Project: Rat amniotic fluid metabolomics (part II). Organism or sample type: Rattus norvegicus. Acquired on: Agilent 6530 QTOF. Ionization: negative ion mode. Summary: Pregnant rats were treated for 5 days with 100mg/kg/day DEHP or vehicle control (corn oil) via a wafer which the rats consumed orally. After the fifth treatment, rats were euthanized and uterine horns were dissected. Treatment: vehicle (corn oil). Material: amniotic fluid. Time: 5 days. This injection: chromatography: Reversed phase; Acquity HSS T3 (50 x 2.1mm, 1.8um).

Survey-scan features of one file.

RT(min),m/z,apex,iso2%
0.43,966.001,2.8e4,4
0.44,119.036,3.3e4,-
0.44,982.990,4.8e3,-
0.48,162.838,1.1e4,-
0.48,160.841,1.0e4,-
0.48,288.935,4.6e3,-
0.49,148.949,1.1e4,51
0.50,158.978,1.0e5,16
0.50,386.939,1.9e4,-
0.50,262.930,1.7e4,60
0.50,388.938,1.1e4,-
0.50,114.989,1.0e4,-
0.50,387.941,8.9e3,-
0.50,322.940,7.7e3,42
0.50,390.926,5.1e3,-
0.50,500.919,5.1e3,-
0.50,246.959,4.1e3,-
0.51,272.959,7.4e4,31
0.51,340.946,9.7e3,-
0.51,259.078,1.6e4,-
0.51,408.933,1.3e4,-
0.51,216.937,4.7e3,-
0.51,341.947,3.8e3,-
0.52,226.966,5.9e4,16
0.52,294.953,4.0e4,15
0.52,327.066,2.0e4,-
0.52,463.042,1.7e4,24
0.52,395.053,1.4e4,18
0.52,531.029,1.1e4,-
0.52,599.017,9.6e3,-
0.52,476.922,6.3e3,-
0.52,544.909,5.8e3,-
0.53,362.941,5.8e4,17
0.53,430.929,2.0e4,18
0.53,498.916,1.7e4,-
0.53,566.904,1.6e4,20
0.53,634.892,1.3e4,25
0.53,702.881,1.0e4,-
0.53,667.006,9.4e3,-
0.53,734.991,6.7e3,-
0.53,802.979,5.0e3,-
0.53,838.855,4.9e3,-
0.54,316.948,1.6e5,-
0.54,384.936,1.1e5,-
0.54,452.924,1.0e5,-
0.54,520.912,9.6e4,3
0.54,588.899,9.0e4,-
0.54,656.887,5.4e4,-
0.54,724.875,4.4e4,-
0.54,792.863,3.2e4,-
0.54,349.060,2.8e4,-
0.54,417.048,2.6e4,-
0.54,621.011,2.4e4,-
0.54,688.999,2.4e4,-
0.54,485.037,2.4e4,-
0.54,553.024,2.3e4,-
0.54,860.851,2.0e4,-
0.54,756.986,1.9e4,-
0.54,604.873,9.9e3,-
0.54,536.885,9.3e3,-
0.54,468.897,8.0e3,-
0.54,808.836,5.0e3,-
0.55,112.986,3.5e5,-
0.55,248.961,1.9e5,2
0.55,180.973,6.6e4,-
0.55,281.073,2.6e4,-
0.55,254.916,2.2e4,-
0.55,322.904,2.1e4,-
0.55,390.891,1.9e4,-
0.55,199.069,6.2e3,-
0.55,332.922,5.8e3,-
0.56,238.931,4.2e4,-
0.56,306.919,4.0e4,-
0.56,308.916,1.3e4,-
0.56,427.166,6.0e3,-
0.56,407.017,4.6e3,-
0.56,475.005,4.1e3,-
0.56,213.085,7.8e4,-
0.56,102.957,6.6e4,-
0.56,296.890,3.4e4,-
0.56,286.861,2.9e4,-
0.56,288.858,2.8e4,-
0.56,228.903,2.6e4,-
0.56,298.887,2.1e4,-
0.56,104.954,2.0e4,-
0.56,230.900,1.6e4,-
0.56,354.850,1.4e4,-
0.56,170.944,1.3e4,-
0.56,356.846,1.3e4,-
0.56,240.928,1.3e4,-
0.56,313.185,1.0e4,-
0.56,290.856,8.4e3,-
0.56,482.792,8.2e3,-
0.56,492.822,7.6e3,-
0.56,381.173,5.9e3,-
0.56,216.937,4.3e3,-
0.56,359.178,4.1e3,-
0.56,449.160,3.8e3,-
0.57,145.098,3.1e4,-
0.57,278.829,2.9e4,-
